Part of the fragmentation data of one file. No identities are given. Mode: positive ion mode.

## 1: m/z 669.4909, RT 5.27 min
mz|Relative intensity [%]
100.1121|100
669.4944|100
569.4731|48
651.4858|45
100.0395|32
597.3113|31
270.9108|28

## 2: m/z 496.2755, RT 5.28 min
mz|Relative intensity [%]
102.7544|100
80.2357|91
429.7366|90
71.0490|85
128.2552|85
299.6399|78
85.4563|77
139.4340|77
129.7319|75
86.9632|71

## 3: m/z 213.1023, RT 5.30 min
mz|Relative intensity [%]
195.0916|100
213.1026|21
83.4197|6
97.2954|6
54.2676|5
65.4785|5
86.5944|5

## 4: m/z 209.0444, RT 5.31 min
mz|Relative intensity [%]
209.0452|100
163.0393|23
47.5007|11
71.8415|11
50.3231|10
63.3567|10

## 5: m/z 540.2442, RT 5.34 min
mz|Relative intensity [%]
219.1021|100
375.1668|30
123.8361|29
290.3321|28
294.9429|28

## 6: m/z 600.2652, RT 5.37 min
mz|Relative intensity [%]
249.1132|100
129.5566|38
93.7607|30
127.7002|29

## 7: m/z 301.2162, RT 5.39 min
mz|Relative intensity [%]
60.0093|100
59.6354|98
210.2762|91
61.9417|90
63.2302|86

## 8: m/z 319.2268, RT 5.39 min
mz|Relative intensity [%]
56.8842|100
64.8118|100
167.9532|99
77.0828|93
90.3953|90
203.4722|90
82.1025|87
102.5069|84
63.1061|82
95.2908|76

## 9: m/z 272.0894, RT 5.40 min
mz|Relative intensity [%]
272.0894|100
80.8717|47
175.0967|47
225.1194|47
97.8928|44
120.0839|40
165.0381|39

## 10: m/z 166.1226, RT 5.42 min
mz|Relative intensity [%]
166.1228|100
109.0522|48
147.2541|8
83.8529|7
100.2391|7
59.4114|7
102.4568|7
44.5005|7
74.7062|7
90.3202|6

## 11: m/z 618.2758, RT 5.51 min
mz|Relative intensity [%]
232.1829|100
218.2629|91
262.1200|87
136.0229|79
154.8357|75

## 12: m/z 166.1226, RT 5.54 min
mz|Relative intensity [%]
166.1225|100
109.0523|45
107.4146|19
82.2631|19
100.5156|19
163.3912|16

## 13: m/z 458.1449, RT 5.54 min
mz|Relative intensity [%]
137.0234|100
121.0062|67
206.9775|62
269.1318|58
85.0662|53

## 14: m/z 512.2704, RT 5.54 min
mz|Relative intensity [%]
71.0495|100
219.1029|91
183.8855|85
130.9695|84

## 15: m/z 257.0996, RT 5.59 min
mz|Relative intensity [%]
257.1004|100
71.8857|32
59.0692|29
54.0589|27

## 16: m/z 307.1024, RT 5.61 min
mz|Relative intensity [%]
177.0544|100
80.7421|30
131.6803|29
131.0428|25

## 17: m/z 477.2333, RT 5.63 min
mz|Relative intensity [%]
156.2356|100
170.2832|100
207.5630|92
182.2208|87
69.4809|82
74.1794|82

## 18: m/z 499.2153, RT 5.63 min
mz|Relative intensity [%]
499.2157|100
347.0947|94
238.8632|69
492.5698|61
226.2812|59
278.2235|59
364.2784|52

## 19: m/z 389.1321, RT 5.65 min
mz|Relative intensity [%]
256.0573|100
60.6414|83
71.2556|76
83.2165|75
98.7022|67

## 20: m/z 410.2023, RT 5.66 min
mz|Relative intensity [%]
127.0393|100
192.2454|75
85.0285|75
62.9224|68
328.8228|65

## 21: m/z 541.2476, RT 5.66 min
mz|Relative intensity [%]
220.1056|100
219.1020|96
175.0711|42
471.0773|36
137.0598|36
386.4701|34
85.0293|33

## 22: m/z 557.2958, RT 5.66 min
mz|Relative intensity [%]
77.8437|100
77.2875|94
139.9776|91
87.7919|87
261.8711|85
279.8853|83

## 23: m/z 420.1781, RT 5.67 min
mz|Relative intensity [%]
185.4700|100
255.4385|100
190.6412|85
134.6673|84
205.1080|83
137.0747|80
200.9857|78

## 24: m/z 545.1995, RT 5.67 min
mz|Relative intensity [%]
545.1979|100
269.7766|16
383.1259|15
77.8809|14

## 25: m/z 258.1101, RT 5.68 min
mz|Relative intensity [%]
141.2288|100
63.7996|89
50.9588|83
50.0521|81

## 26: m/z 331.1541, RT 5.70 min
mz|Relative intensity [%]
96.8494|100
93.6987|97
159.7100|90
171.5806|81

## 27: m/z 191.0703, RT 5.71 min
mz|Relative intensity [%]
191.0709|100
60.0812|44
121.0167|43
58.0764|41

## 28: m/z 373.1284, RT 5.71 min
mz|Relative intensity [%]
199.4746|100
134.9589|98
186.6741|94

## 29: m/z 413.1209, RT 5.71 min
mz|Relative intensity [%]
200.3553|100
413.1220|94
56.8991|85
147.5313|82
50.5899|80
51.8327|80

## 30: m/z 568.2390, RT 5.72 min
mz|Relative intensity [%]
167.0692|100
344.3795|83
140.8760|78
247.1587|76
480.7501|76
377.9216|75
